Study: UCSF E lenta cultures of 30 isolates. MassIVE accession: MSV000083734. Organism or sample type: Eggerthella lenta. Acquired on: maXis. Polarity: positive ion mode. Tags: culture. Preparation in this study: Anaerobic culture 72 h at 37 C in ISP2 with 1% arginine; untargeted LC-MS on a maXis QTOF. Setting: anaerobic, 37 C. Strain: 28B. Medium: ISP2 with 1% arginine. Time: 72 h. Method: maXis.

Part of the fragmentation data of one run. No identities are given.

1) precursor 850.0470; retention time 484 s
123.0398 13
137.0555 10
175.9861 10
181.0820 11
245.9389 15
246.9211 15
328.9688 11
377.1884 10
807.9944 100
809.0066 38

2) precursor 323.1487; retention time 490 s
137.0604 28
148.0488 28
207.0988 19
235.1346 24
243.8846 37
263.1291 24
263.1612 25
321.1668 19
321.2061 34
323.1521 100

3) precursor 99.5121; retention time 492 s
79.0004 16
83.0857 44
83.9970 10
88.0053 44
97.0100 100
98.0067 38

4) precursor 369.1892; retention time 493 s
101.0639 24
123.0410 100
123.0793 78
142.0774 24
153.0944 26
237.1069 74
309.1638 30
367.1776 54
367.2192 28
369.1877 89

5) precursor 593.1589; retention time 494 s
147.0642 52
149.0449 100
221.0861 51
239.0973 44
299.0594 99
310.3116 67
355.0692 99
400.9843 55
418.9951 95
489.0582 36

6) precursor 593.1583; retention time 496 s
147.0645 59
149.0461 57
167.0533 43
221.0860 46
239.0945 69
299.0623 51
310.3136 100
355.0682 68
400.9882 56
415.0361 44

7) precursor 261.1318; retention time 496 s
125.0631 16
139.1084 12
154.9960 14
155.1058 14
173.0164 14
203.0421 13
216.0863 13
243.9349 16
244.0998 13
261.1304 100

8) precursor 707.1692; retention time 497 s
123.0437 5
225.0450 4
299.0639 5
301.0574 4
356.0682 7
357.0758 5
371.1044 5
373.0945 5
431.0887 7
707.1704 100

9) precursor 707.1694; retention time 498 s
223.0619 4
299.0594 3
355.0735 3
357.0724 4
371.1037 4
372.0992 4
373.0981 7
431.0888 5
447.1255 4
707.1699 100

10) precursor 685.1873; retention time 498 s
223.0658 78
225.0483 42
266.9993 55
299.0606 53
341.0204 33
355.0706 100
359.0287 53
371.1019 83
429.0876 85
445.1290 41

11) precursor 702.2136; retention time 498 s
207.0312 50
223.0641 42
225.0434 62
281.0536 38
355.0729 63
356.0744 34
359.0306 33
371.1022 100
429.0901 48
445.1252 36

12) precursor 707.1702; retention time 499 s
95.0875 8
123.0425 15
207.0362 11
223.0908 8
266.9925 9
301.0599 8
371.0961 11
403.2041 9
705.4783 9
707.1743 100

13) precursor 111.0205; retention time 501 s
78.9992 35
88.0044 80
89.0022 13
92.9986 9
97.0098 100
98.0073 11
100.0127 16
106.0136 41
107.0124 18
109.0189 16

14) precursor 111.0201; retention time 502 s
78.9993 50
83.9968 17
88.0036 100
89.0027 24
93.0024 14
97.0093 93
98.0061 34
100.0103 17
106.0157 43
109.0180 14

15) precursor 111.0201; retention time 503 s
78.9999 20
79.9968 23
83.9967 21
88.0036 88
89.0010 16
93.0021 15
97.0096 100
98.0046 30
100.0122 12
106.0173 35

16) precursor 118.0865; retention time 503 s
76.9310 6
118.0865 100

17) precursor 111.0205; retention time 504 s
78.9995 24
79.9976 8
83.9973 15
88.0041 69
89.0026 8
97.0097 100
98.0045 31
100.0133 23
106.0132 16
109.0197 12

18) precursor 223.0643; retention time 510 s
96.9377 24
121.1022 29
138.0647 24
138.9813 27
155.9693 19
190.9991 73
192.0037 24
200.9694 29
207.0304 83
223.0668 100

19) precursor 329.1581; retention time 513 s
80.0255 15
99.0463 14
123.0425 20
181.0830 13
183.0651 24
197.0785 15
253.1040 15
255.1233 26
327.1401 23
329.1566 100

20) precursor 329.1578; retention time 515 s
80.0240 11
123.0395 16
137.0575 26
157.0854 13
183.0559 11
197.0766 23
255.1231 45
327.1519 21
327.1843 11
329.1575 100

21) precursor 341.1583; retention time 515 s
113.0604 44
123.0445 65
137.0608 44
183.0643 57
209.0825 44
255.1269 44
265.1074 38
267.1142 39
339.1448 76
341.1539 100

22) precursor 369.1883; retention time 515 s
123.0392 39
137.0611 34
163.0760 27
187.1246 26
195.0993 36
237.1084 32
253.0963 36
281.1342 25
332.3581 22
367.1754 100

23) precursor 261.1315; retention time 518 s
85.0644 6
101.0602 6
115.0784 6
117.9600 7
123.0796 7
135.1190 7
164.1164 6
215.0232 7
232.1299 8
261.1346 100

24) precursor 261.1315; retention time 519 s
85.0299 11
123.0783 9
126.1014 10
127.0855 9
132.0782 11
139.0778 13
164.0721 12
225.0416 9
243.2943 11
261.1325 100

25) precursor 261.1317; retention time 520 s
83.0480 6
99.0411 6
108.0538 6
133.9812 6
147.0937 8
147.1151 7
183.1060 8
191.0078 6
221.0629 7
261.1298 100

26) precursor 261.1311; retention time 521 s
107.0810 5
133.1003 8
136.9909 6
157.1020 10
163.8021 6
178.0922 8
187.1127 7
191.9677 6
210.8859 12
261.1304 100

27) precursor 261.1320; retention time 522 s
123.0759 9
125.0604 8
131.0588 6
137.0941 7
147.0516 7
152.0749 7
204.0694 7
207.0285 7
220.9786 7
261.1326 100

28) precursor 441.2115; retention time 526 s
123.0432 100
137.0575 36
193.1144 26
197.0775 36
223.0987 52
237.1084 37
251.1279 35
267.1160 28
439.1984 27
441.2163 82

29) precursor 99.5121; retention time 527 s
83.0976 16
88.0047 100
89.0008 38
97.0080 70
98.0062 5

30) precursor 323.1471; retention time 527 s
123.0423 100
125.0977 71
137.0614 49
139.0779 59
165.0876 53
193.0870 64
243.8865 51
321.1310 79
321.1735 77
321.2051 67

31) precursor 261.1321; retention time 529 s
79.0554 11
114.0626 9
127.0428 12
133.0737 11
148.0871 10
152.0410 11
161.1303 9
183.0754 9
238.0025 14
261.1316 100

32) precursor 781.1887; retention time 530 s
123.0413 100
137.0566 41
197.0807 52
205.0819 34
255.1199 56
263.1340 35
693.9883 50
736.0337 34
779.5009 38
781.1970 69

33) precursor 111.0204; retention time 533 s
78.9991 26
79.9964 7
84.9941 3
88.0042 80
89.0029 11
97.0096 100
98.0064 33
100.0151 13
101.0101 10
106.0164 24

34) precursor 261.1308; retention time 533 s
109.0617 5
111.0838 8
125.0951 8
127.0754 6
137.1303 6
138.1062 6
170.0902 8
172.1136 7
233.8959 5
261.1343 100

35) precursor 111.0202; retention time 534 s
78.9986 27
88.0044 91
89.0006 15
97.0093 100
98.0057 26
100.0154 6
100.9598 5
106.0155 12
107.0120 6
109.0176 8

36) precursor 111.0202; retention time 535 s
78.9980 24
83.9982 9
88.0039 72
89.0008 15
97.0097 100
98.0055 21
98.9950 6
106.0150 15
107.0152 6
109.0191 9

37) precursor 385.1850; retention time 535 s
123.0402 71
179.0665 45
183.0601 84
207.0274 45
225.0432 55
237.1131 58
255.1212 100
311.1424 57
383.1702 44
385.1821 95

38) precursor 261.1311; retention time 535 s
116.0687 6
120.0858 9
123.0821 6
125.0576 6
137.0543 6
139.0855 7
157.0522 8
163.1075 6
227.1418 7
261.1292 100

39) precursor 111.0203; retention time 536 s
78.9990 37
83.9959 15
88.0048 93
89.0008 14
93.0021 10
97.0096 100
100.0135 8
106.0150 37
107.0118 8
111.0202 7

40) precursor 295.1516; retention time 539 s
111.0786 25
123.0408 39
123.0796 36
165.0877 24
237.1075 39
266.9966 25
281.0478 49
293.1403 45
293.1759 70
295.1478 100

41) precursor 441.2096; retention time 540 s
95.0869 33
121.0609 30
123.0424 100
197.0743 46
207.0980 33
223.0990 31
251.1309 47
267.1204 36
439.2340 33
441.2108 64

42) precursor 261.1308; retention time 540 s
83.0848 5
97.0667 3
111.0452 4
120.9799 4
125.0593 4
161.0948 4
184.1078 4
205.1541 5
217.8810 4
261.1331 100

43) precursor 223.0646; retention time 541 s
85.0633 25
95.0901 37
123.0791 36
161.1419 27
191.0003 51
195.1386 32
200.9714 45
207.0322 100
210.0127 61
223.0655 53

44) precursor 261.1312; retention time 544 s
85.0279 9
133.1005 8
141.0884 8
150.9892 8
170.1074 7
179.0980 7
192.8735 7
220.9814 6
245.1848 8
261.1330 100

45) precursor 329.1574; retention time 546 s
95.0452 16
123.1167 27
127.0748 27
137.0560 32
175.1097 16
195.1002 19
255.1241 18
256.1294 32
327.1346 22
329.1609 100

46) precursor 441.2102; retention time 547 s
97.0643 81
123.0426 100
123.0791 90
137.0575 67
193.0844 45
197.0783 57
221.1125 46
251.1309 47
439.2310 89
441.2113 54

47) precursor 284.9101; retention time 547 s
97.0662 86
99.0448 99
101.0607 63
111.0437 69
111.0798 100
123.0844 59
127.0378 69
154.9868 76
243.8996 65
249.1813 89

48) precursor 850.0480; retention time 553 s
123.0432 6
157.0862 5
175.9894 7
245.9354 6
255.1196 11
675.9911 10
808.0040 100
808.9979 15
846.4902 5
850.0406 8

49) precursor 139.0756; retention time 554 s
95.0859 12
97.0927 13
99.0798 19
112.0595 9
116.9710 18
120.0458 14
121.0402 9
121.0738 11
121.0994 10
139.0774 100

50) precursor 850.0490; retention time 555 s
123.0430 10
137.0573 7
227.9273 12
228.9114 10
245.9377 11
255.1241 7
675.9673 17
808.0009 100
808.9978 13
850.0454 9

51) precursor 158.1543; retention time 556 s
98.0706 5
99.0472 7
102.0910 12
115.9650 8
141.0179 5
148.9710 9
158.1569 100

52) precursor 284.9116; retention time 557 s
99.0826 53
123.0806 100
141.1297 40
149.0975 48
169.0905 49
230.8735 78
233.9005 58
261.8951 89
283.1123 45
283.2930 40

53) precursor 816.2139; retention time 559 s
123.0418 65
123.0782 32
149.0440 48
179.0721 26
181.0817 26
237.1089 32
299.0660 60
355.0717 100
356.0694 67
373.0824 37

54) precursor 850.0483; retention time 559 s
113.0601 8
123.0405 11
175.9860 12
245.9360 8
355.0734 13
563.9614 10
675.9771 13
808.0010 100
809.0115 13
847.4236 8

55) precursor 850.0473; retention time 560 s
123.0413 15
227.9246 10
228.9104 9
245.9421 9
247.9330 8
675.9777 11
808.0015 100
809.0047 18
847.4366 13
850.0495 9

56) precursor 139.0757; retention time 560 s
79.0534 6
95.0862 7
111.0810 8
121.0909 8
122.0985 8
126.9663 8
139.0772 100

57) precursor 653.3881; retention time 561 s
85.1031 6
111.0789 6
123.0418 9
125.1312 7
136.0634 5
181.0836 9
269.1384 5
403.2012 8
651.3217 5
653.3877 100

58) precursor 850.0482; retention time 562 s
123.0418 7
181.0881 7
227.9280 7
228.9104 9
245.9413 6
563.9714 9
675.9781 15
808.0027 100
808.9986 12
850.0378 8

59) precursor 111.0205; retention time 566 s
78.9975 24
83.9965 12
84.9967 6
88.0039 79
89.0015 28
93.0028 8
97.0092 100
98.0075 18
101.0078 7
106.0136 13

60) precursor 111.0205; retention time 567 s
78.9990 45
83.9951 15
88.0050 100
89.0022 29
97.0094 85
98.0034 35
100.0127 12
101.0112 10
106.0146 27
109.0166 12

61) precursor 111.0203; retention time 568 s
78.9995 26
79.9964 9
84.9951 5
88.0045 100
89.0017 20
97.0103 59
98.0038 11
106.0129 7
107.0110 6
109.0193 4

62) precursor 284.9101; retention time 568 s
83.0844 52
95.0900 50
113.0601 50
115.0789 43
121.0700 39
123.0837 100
151.0768 44
165.1276 52
181.0819 52
283.1199 64

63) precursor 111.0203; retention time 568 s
78.9999 20
83.9972 15
88.0042 100
89.0037 18
97.0101 82
98.0021 30
100.0139 12
101.0114 10
106.0149 33
109.0178 10

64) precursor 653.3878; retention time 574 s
93.0705 5
97.0640 7
109.1036 6
123.0421 8
123.0811 8
207.0996 5
293.1702 4
353.1666 5
651.3065 5
653.3862 100

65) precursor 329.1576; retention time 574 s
83.0856 32
111.0783 40
118.9662 36
121.1046 27
137.0577 25
197.0842 25
234.8985 27
240.8734 25
245.8825 29
329.1550 100

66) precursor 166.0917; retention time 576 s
103.0499 11
105.0434 12
106.0632 13
107.0846 22
111.0590 11
120.0821 100
121.0811 16
124.0852 17
149.0937 13
152.0970 14

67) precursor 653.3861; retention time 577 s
97.0625 4
107.0880 4
123.0421 10
157.0948 5
195.1001 4
197.0791 4
329.1604 6
605.4280 5
651.3561 4
653.3865 100

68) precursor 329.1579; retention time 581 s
113.0586 23
123.0789 17
137.0566 18
153.0909 16
245.8834 19
255.1183 17
263.8830 25
291.1964 18
327.1419 21
329.1572 100

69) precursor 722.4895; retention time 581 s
123.0424 24
251.0469 28
327.0779 85
383.1407 23
439.2042 66
440.2069 31
495.2702 100
607.3887 23
663.4570 82
664.4587 37

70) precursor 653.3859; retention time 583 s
97.0629 6
123.0406 6
123.0789 8
124.0467 6
179.1085 9
181.0860 6
197.0752 7
271.1187 11
330.1638 5
653.3864 100

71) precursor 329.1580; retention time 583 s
83.0094 20
97.0644 26
101.0590 21
113.0593 23
137.0604 23
165.0548 24
169.0866 25
195.0981 21
255.1234 44
329.1554 100

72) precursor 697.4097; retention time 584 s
99.0446 7
122.0674 7
123.1162 7
137.1302 6
157.0863 7
209.0772 7
211.1011 6
212.1765 7
591.3145 7
697.4138 100

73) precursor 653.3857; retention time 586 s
97.0651 8
123.0783 10
123.1181 6
170.0525 6
195.0927 6
349.1976 8
351.1798 6
651.3170 7
651.3698 6
653.3881 100

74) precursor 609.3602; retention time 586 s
95.0878 5
97.0642 6
123.1158 9
137.0614 9
137.0913 7
153.1258 6
197.0753 7
215.0286 9
607.3067 10
609.3613 100

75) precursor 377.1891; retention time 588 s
95.0863 65
96.0910 51
111.0429 54
123.0812 100
123.1199 57
125.0602 50
149.0923 67
211.0910 58
375.1978 76
375.2442 94

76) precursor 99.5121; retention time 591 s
79.0013 38
79.9947 46
84.1062 25
88.0038 34
89.0016 100
97.0084 74
98.0064 78

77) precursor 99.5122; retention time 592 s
78.9990 24
83.0847 21
88.0026 15
89.0050 19
97.0082 100

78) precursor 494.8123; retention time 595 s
97.0665 71
99.0444 37
123.0419 100
137.0981 55
139.0733 37
197.0774 29
283.8021 29
381.7997 51
489.8107 64
493.2372 65

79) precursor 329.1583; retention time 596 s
97.0666 32
101.0588 25
135.1228 23
138.0652 40
153.0963 28
155.1046 30
263.8900 29
269.1090 23
327.1848 23
329.1623 100

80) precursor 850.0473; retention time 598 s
123.0417 9
212.9139 8
228.9118 5
245.9415 7
299.9249 6
543.9653 10
675.9599 6
676.9791 5
807.9947 100
808.9980 27

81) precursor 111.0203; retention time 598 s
79.0009 15
79.9967 8
88.0044 49
89.0009 15
97.0095 100
98.0051 17
98.9974 10
100.0124 19
106.0154 36
107.0116 9

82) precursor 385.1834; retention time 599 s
113.0576 33
123.0844 30
124.0463 28
137.0557 30
137.0920 27
139.0768 27
183.0657 61
191.1024 31
383.1714 42
385.1827 100

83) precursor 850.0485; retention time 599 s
123.0414 6
193.0893 7
227.9286 12
237.1084 7
486.2347 8
675.9731 8
807.9229 7
807.9985 100
809.0063 21
850.0531 10

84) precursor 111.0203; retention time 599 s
78.9986 40
79.9944 6
88.0037 55
89.0010 17
97.0097 100
98.0023 21
100.0139 13
106.0153 17
109.0200 10
111.0197 10

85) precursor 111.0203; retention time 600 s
78.9991 38
79.9964 9
88.0041 79
89.0023 24
97.0098 100
98.0039 22
100.0140 10
106.0147 41
107.0145 8
109.0168 13

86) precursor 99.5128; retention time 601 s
78.9997 26
83.9973 25
88.0045 100
89.0026 16
97.0102 58
98.0070 14
